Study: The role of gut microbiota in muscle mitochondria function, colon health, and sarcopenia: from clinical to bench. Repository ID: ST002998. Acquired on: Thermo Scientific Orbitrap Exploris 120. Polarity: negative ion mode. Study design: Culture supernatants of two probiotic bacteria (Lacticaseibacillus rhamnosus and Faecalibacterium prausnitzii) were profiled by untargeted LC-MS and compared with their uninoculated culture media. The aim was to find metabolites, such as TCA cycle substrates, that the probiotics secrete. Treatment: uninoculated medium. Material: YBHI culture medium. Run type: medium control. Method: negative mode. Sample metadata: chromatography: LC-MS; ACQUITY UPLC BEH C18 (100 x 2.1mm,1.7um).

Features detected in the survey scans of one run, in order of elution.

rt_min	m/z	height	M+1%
0.43	340.1	2.5e5	-
0.43	220.0	1.8e5	-
0.44	227.2	3.1e6	-
0.44	127.0	2.9e6	-
0.44	231.1	2.7e6	-
0.44	387.3	2.0e6	-
0.44	160.0	1.8e6	-
0.44	189.0	1.8e6	-
0.44	137.0	1.7e6	-
0.44	83.0	1.5e6	-
0.44	253.1	1.3e6	-
0.44	237.1	9.2e5	-
0.44	191.1	7.9e5	-
0.44	154.0	7.6e5	-
0.44	122.1	4.0e5	-
0.46	163.0	3.1e6	-
0.46	197.0	2.6e6	-
0.46	222.1	2.1e6	-
0.46	143.1	2.0e6	-
0.46	113.0	1.8e6	-
0.46	94.0	1.7e6	-
0.46	91.1	1.6e6	-
0.46	332.1	1.5e6	-
0.46	251.1	1.2e6	-
0.46	216.1	1.1e6	-
0.46	252.1	8.3e5	-
0.46	321.1	4.9e5	-
0.46	192.1	3.2e5	-
0.47	225.1	2.9e6	15
0.47	136.0	1.0e6	-
0.47	297.2	7.9e5	-
0.47	268.1	7.8e5	-
0.47	363.1	7.8e5	-
0.47	201.0	6.8e5	-
0.47	336.1	6.1e5	-
0.47	135.1	5.3e5	-
0.48	236.1	2.8e6	-
0.48	254.1	2.4e6	-
0.48	161.0	1.5e6	-
0.48	221.2	1.5e6	-
